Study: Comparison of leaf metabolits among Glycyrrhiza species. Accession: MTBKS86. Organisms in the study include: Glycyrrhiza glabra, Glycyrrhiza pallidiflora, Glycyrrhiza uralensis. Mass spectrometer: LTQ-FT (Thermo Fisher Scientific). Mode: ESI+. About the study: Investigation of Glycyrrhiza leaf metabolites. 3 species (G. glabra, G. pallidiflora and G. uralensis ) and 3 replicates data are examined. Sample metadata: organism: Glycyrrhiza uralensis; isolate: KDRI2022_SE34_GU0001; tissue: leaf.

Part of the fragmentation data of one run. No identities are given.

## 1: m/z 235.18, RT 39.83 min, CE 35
strong (>30%): 86.08

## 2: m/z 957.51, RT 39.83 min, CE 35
strong (>30%): 703.30 713.37 787.38 829.36 855.40 871.37 939.45
medium (5-30%): 631.29 785.44 897.54

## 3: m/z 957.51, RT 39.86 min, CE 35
strong (>30%): 703.29 787.39 829.36 855.44 871.37 939.47
medium (5-30%): 547.28 631.35 713.42 785.37

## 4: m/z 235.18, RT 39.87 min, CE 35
strong (>30%): 86.09

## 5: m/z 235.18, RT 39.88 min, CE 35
strong (>30%): 86.11

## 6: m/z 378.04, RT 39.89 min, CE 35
strong (>30%): 309.98

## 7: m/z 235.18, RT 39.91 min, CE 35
strong (>30%): 86.09

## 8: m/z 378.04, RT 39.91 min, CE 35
strong (>30%): 309.95

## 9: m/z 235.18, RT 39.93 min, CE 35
strong (>30%): 86.08

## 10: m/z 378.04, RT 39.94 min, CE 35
strong (>30%): 309.98

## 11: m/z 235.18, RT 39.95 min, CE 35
strong (>30%): 86.08

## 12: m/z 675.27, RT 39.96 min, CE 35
strong (>30%): 643.29 644.29 645.28 657.28 660.25
medium (5-30%): 555.26 557.22 616.23 658.29 661.35

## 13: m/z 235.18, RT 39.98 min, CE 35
strong (>30%): 86.11

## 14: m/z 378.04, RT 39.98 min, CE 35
strong (>30%): 309.96

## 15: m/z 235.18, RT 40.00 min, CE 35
strong (>30%): 86.09

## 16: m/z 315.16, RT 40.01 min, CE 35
strong (>30%): 259.20
weak (<5%): 191.10 247.10 297.15

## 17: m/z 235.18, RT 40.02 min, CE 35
strong (>30%): 86.08

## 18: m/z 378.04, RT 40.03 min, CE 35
strong (>30%): 309.97

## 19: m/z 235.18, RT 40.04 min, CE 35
strong (>30%): 86.18

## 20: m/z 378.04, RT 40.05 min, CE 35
strong (>30%): 309.96

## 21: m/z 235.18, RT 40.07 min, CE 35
strong (>30%): 86.09

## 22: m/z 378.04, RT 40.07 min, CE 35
strong (>30%): 309.95

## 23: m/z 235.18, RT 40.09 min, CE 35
strong (>30%): 86.08

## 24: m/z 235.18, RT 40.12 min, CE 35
strong (>30%): 86.09

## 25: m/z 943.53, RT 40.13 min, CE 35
strong (>30%): 631.29 715.43 925.49
medium (5-30%): 469.35 599.37 632.29 714.56 781.56 797.11 924.55

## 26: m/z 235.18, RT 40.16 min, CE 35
strong (>30%): 86.18

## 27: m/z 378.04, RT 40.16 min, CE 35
strong (>30%): 309.99

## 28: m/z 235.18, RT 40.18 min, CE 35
strong (>30%): 86.08

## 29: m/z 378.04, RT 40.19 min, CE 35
strong (>30%): 309.98

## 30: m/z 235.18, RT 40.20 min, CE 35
strong (>30%): 86.11

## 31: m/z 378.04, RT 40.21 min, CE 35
strong (>30%): 309.97

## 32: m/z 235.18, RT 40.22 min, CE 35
strong (>30%): 86.10

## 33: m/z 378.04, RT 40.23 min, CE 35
strong (>30%): 309.95

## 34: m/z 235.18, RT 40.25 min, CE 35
strong (>30%): 86.09

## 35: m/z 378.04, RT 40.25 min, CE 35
strong (>30%): 309.99

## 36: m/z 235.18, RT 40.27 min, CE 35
strong (>30%): 86.10

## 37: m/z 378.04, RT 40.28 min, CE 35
strong (>30%): 309.95

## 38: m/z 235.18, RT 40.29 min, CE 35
strong (>30%): 86.10

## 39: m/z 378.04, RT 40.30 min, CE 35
strong (>30%): 309.99

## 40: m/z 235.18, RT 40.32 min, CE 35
strong (>30%): 86.11

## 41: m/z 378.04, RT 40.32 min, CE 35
strong (>30%): 310.01

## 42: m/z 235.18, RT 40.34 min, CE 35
strong (>30%): 86.09

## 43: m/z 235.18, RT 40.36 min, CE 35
strong (>30%): 86.10

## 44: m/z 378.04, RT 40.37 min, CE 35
strong (>30%): 309.95

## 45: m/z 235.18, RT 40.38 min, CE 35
strong (>30%): 86.07

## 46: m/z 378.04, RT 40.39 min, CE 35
strong (>30%): 309.98

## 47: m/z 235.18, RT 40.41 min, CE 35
strong (>30%): 86.10

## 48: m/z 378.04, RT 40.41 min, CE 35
strong (>30%): 309.96

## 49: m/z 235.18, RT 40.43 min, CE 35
strong (>30%): 86.11

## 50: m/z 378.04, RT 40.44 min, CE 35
strong (>30%): 309.97

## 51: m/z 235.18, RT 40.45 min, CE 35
strong (>30%): 86.10

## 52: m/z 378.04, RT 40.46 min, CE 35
strong (>30%): 309.96

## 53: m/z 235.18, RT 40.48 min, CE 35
strong (>30%): 86.10

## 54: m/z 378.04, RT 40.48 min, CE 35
strong (>30%): 309.97

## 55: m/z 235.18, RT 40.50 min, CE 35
strong (>30%): 86.10

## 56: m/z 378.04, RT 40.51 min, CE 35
strong (>30%): 309.96

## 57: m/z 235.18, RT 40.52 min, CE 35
strong (>30%): 86.07

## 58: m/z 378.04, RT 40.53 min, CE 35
strong (>30%): 309.97

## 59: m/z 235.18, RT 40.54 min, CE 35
strong (>30%): 86.11

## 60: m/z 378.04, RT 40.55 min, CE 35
strong (>30%): 309.95

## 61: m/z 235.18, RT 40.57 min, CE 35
strong (>30%): 86.10

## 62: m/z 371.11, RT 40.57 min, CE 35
strong (>30%): 311.12 315.07 353.12
medium (5-30%): 153.02 217.12 283.07 303.16 325.13 335.11 343.18

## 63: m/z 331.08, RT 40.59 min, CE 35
strong (>30%): 316.09
medium (5-30%): 317.08

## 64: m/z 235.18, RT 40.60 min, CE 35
strong (>30%): 86.09

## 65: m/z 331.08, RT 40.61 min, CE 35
strong (>30%): 316.11
weak (<5%): 317.09

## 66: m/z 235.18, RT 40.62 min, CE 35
strong (>30%): 86.09

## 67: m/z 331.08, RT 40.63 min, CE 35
strong (>30%): 316.12
medium (5-30%): 317.11

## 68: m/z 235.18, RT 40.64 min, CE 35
strong (>30%): 86.10

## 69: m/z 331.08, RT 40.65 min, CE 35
strong (>30%): 316.11
weak (<5%): 317.10

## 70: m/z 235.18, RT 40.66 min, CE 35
strong (>30%): 86.11

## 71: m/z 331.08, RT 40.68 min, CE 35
strong (>30%): 316.10
medium (5-30%): 317.12

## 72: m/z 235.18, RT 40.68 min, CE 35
strong (>30%): 86.10

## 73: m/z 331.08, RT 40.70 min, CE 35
strong (>30%): 316.13
medium (5-30%): 317.11

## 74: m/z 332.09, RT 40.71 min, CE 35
strong (>30%): 317.09
medium (5-30%): 316.27
weak (<5%): 318.13

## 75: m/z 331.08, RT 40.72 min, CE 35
strong (>30%): 316.10
medium (5-30%): 317.18

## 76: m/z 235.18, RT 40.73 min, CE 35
strong (>30%): 86.11

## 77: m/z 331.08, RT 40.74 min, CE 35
strong (>30%): 316.12
weak (<5%): 317.09

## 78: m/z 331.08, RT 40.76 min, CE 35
strong (>30%): 316.07
medium (5-30%): 317.10

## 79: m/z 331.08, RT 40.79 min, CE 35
strong (>30%): 316.11
weak (<5%): 317.11

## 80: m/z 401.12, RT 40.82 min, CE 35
strong (>30%): 383.16
medium (5-30%): 329.09

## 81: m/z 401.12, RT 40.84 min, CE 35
strong (>30%): 383.14
medium (5-30%): 329.11

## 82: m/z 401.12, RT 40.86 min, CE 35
strong (>30%): 383.14
medium (5-30%): 329.09

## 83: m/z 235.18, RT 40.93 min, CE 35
strong (>30%): 86.09

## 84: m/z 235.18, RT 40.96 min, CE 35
strong (>30%): 86.10

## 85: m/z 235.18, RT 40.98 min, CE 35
strong (>30%): 86.09

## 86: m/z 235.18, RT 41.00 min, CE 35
strong (>30%): 86.18

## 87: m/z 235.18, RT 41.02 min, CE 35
strong (>30%): 86.10

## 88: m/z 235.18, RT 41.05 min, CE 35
strong (>30%): 86.09

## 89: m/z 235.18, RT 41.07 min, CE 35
strong (>30%): 86.08

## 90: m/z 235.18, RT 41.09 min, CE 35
strong (>30%): 86.10

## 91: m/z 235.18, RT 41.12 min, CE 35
strong (>30%): 86.10

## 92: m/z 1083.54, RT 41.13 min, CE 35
strong (>30%): 529.45 626.10 632.42 789.23 899.69 921.55 1012.60 1013.48 1037.62 1065.77

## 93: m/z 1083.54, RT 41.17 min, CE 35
strong (>30%): 336.64 357.20 517.95 533.11 791.13 801.81 966.38 996.53 1011.70 1037.71

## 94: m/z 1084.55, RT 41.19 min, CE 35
strong (>30%): 513.17 647.71 659.34 760.66 938.11 1013.05 1039.33 1065.74 1066.48 1067.50

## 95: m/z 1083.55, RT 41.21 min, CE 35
strong (>30%): 386.03 507.37 604.43 693.24 899.55 946.31 954.65 996.82 1038.20 1065.10

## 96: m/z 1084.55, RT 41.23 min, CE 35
strong (>30%): 897.19 1026.52 1040.35 1066.31
medium (5-30%): 721.40 727.38 921.10 998.79 1009.77 1067.34

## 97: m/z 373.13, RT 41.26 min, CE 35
strong (>30%): 317.05

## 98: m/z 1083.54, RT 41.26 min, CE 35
strong (>30%): 558.13 774.30 855.55 921.48 940.68 977.53 1014.54 1025.48 1065.25 1066.70

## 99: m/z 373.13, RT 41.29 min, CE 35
strong (>30%): 317.07

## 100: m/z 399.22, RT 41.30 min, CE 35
strong (>30%): 327.21 343.15 381.21
medium (5-30%): 271.13 325.18 331.20
weak (<5%): 307.14 313.21

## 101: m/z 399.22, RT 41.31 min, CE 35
strong (>30%): 327.20 343.24 381.21
medium (5-30%): 271.21 325.19 331.14
weak (<5%): 307.21 313.17

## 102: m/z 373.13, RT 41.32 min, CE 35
strong (>30%): 317.04

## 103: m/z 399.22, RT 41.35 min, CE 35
strong (>30%): 325.19 327.19 343.15 381.20
medium (5-30%): 313.14 331.19
weak (<5%): 271.21 307.24

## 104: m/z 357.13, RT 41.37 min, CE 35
strong (>30%): 301.16
medium (5-30%): 163.14 165.05 221.09
weak (<5%): 339.18

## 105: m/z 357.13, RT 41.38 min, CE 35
strong (>30%): 301.10
medium (5-30%): 163.11 165.00
weak (<5%): 221.15

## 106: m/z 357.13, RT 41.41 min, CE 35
strong (>30%): 301.08
medium (5-30%): 163.05 165.12 221.15
weak (<5%): 339.22

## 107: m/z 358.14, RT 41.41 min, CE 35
strong (>30%): 301.09 302.09
medium (5-30%): 163.04 164.06 165.05
weak (<5%): 166.02 221.14 222.19 340.20

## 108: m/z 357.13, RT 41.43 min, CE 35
strong (>30%): 301.08
medium (5-30%): 163.02 165.04 221.18
weak (<5%): 339.18

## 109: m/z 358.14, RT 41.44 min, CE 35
strong (>30%): 301.14 302.12
medium (5-30%): 163.07 164.08 165.05 221.13
weak (<5%): 145.06 166.04 222.13 340.24

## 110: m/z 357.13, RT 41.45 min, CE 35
strong (>30%): 301.10
medium (5-30%): 163.04 165.04 221.09

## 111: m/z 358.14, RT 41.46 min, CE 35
strong (>30%): 301.10 302.09
medium (5-30%): 163.04 164.07 165.08 221.14
weak (<5%): 145.14 166.13 222.19 340.21

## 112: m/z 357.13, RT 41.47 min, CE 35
strong (>30%): 301.09
medium (5-30%): 163.04 165.02 221.11

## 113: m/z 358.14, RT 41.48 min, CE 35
strong (>30%): 301.09 302.09
medium (5-30%): 163.10 164.12 165.08 221.12
weak (<5%): 145.03 166.05 222.11 340.19

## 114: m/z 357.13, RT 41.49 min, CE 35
strong (>30%): 301.16
medium (5-30%): 163.05 165.01 221.15

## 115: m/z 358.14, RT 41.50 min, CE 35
strong (>30%): 301.09 302.08
medium (5-30%): 163.06 164.09 165.07
weak (<5%): 166.10 221.14 222.08 340.23

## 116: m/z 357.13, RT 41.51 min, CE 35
strong (>30%): 301.15
medium (5-30%): 163.07 165.05 221.11

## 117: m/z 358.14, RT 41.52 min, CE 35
strong (>30%): 301.16 302.11
medium (5-30%): 163.09 164.10 165.07 221.12
weak (<5%): 145.08 166.12 222.18 340.24

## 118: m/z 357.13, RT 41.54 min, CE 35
strong (>30%): 301.08
medium (5-30%): 163.03 165.08 221.11
